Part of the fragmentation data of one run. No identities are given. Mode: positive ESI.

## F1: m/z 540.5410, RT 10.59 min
> 33 %: m/z 256.2656; 311.2986; 540.5387
8–33 %: m/z 80.9479; 257.2684; 282.2809; 283.2660; 284.2978; 285.2985; 312.3001

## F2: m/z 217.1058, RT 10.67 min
> 33 %: m/z 217.1058
8–33 %: m/z 82.9459; 133.9301; 135.9259
≤ 8 %: m/z 80.9469

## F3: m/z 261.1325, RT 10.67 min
> 33 %: m/z 261.1325
≤ 8 %: m/z 245.1557; 259.1167

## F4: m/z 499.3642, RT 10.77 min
> 33 %: m/z 499.3658
8–33 %: m/z 80.9482; 158.9630
≤ 8 %: m/z 164.9976; 252.1368; 437.1957

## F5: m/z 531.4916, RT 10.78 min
> 33 %: m/z 531.4910
≤ 8 %: m/z 64.9796; 82.9446; 90.9750; 158.9647; 318.7903; 361.7934; 363.8035; 528.3994; 529.3795

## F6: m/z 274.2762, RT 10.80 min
> 33 %: m/z 274.2756
8–33 %: m/z 80.9492; 88.0760; 254.2493; 256.2647
≤ 8 %: m/z 106.0871; 133.9309; 217.1027; 231.1449

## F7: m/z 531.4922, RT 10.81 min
> 33 %: m/z 531.4916
8–33 %: m/z 80.9490; 158.9646; 529.3744
≤ 8 %: m/z 256.2597; 528.3991

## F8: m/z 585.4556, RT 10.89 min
> 33 %: m/z 585.4565
≤ 8 %: m/z 82.9442; 90.9750; 158.9643; 191.0273; 218.9178; 299.1287; 529.3858; 530.4083; 558.0162

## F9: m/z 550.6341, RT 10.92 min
> 33 %: m/z 550.6337
≤ 8 %: m/z 80.9480; 158.9657; 162.9987; 191.0281; 323.1453

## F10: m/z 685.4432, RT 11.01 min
> 33 %: m/z 685.4417
≤ 8 %: m/z 80.9474; 90.9770; 158.9651; 216.9243; 217.1030; 218.9221; 226.9570

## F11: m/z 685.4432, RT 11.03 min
> 33 %: m/z 685.4432
≤ 8 %: m/z 80.9482; 158.9628; 216.9235; 226.9492; 444.1196

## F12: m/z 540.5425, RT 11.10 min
> 33 %: m/z 256.2647; 284.2958; 311.2976; 540.5409
8–33 %: m/z 80.9479; 257.2667; 282.2767; 283.2663; 312.3005; 537.2563

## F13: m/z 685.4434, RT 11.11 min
> 33 %: m/z 685.4432

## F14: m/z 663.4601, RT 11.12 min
> 33 %: m/z 495.2718; 496.2744; 551.3353; 607.3967
8–33 %: m/z 439.2075; 440.2110; 552.3387; 608.4006; 663.4585
≤ 8 %: m/z 383.1448

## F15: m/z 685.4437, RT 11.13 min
> 33 %: m/z 685.4436

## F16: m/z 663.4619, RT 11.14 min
> 33 %: m/z 495.2710; 551.3339; 607.3977
8–33 %: m/z 439.2079; 440.2117; 496.2753; 552.3392; 608.4006; 663.4576
≤ 8 %: m/z 383.1447

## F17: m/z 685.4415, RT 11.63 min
> 33 %: m/z 685.4407
≤ 8 %: m/z 80.9482; 158.9640; 162.9966; 216.9229; 226.9476

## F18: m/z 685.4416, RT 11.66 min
> 33 %: m/z 685.4412
≤ 8 %: m/z 148.9355; 158.9651; 163.0000; 190.9699; 206.8935; 216.9233; 226.9495; 683.4534

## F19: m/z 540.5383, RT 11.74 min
> 33 %: m/z 256.2661; 282.2798; 311.2935; 540.5350
8–33 %: m/z 281.2962; 283.2782; 284.2975; 285.3033; 299.3077; 300.3086

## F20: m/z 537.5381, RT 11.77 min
> 33 %: m/z 282.2798
8–33 %: m/z 281.2952; 283.2838; 299.3063
≤ 8 %: m/z 256.2633; 284.2906; 300.3092; 311.2971; 537.5358

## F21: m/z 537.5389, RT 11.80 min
> 33 %: m/z 282.2801
8–33 %: m/z 281.2961; 283.2834; 299.3059
≤ 8 %: m/z 256.2637; 284.2919; 300.3086; 311.2957; 537.5353

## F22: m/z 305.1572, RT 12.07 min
> 33 %: m/z 305.1559
8–33 %: m/z 167.9931; 303.1436
≤ 8 %: m/z 80.9465

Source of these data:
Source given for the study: Marine Sediment
Instrument: impact
Method: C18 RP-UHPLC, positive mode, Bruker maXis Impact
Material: marine reef sediment
Extract: 50% methanol
Study: SEED Sediment Samples Dec 2018
Tags: Marine Sediment, Reef, Soil
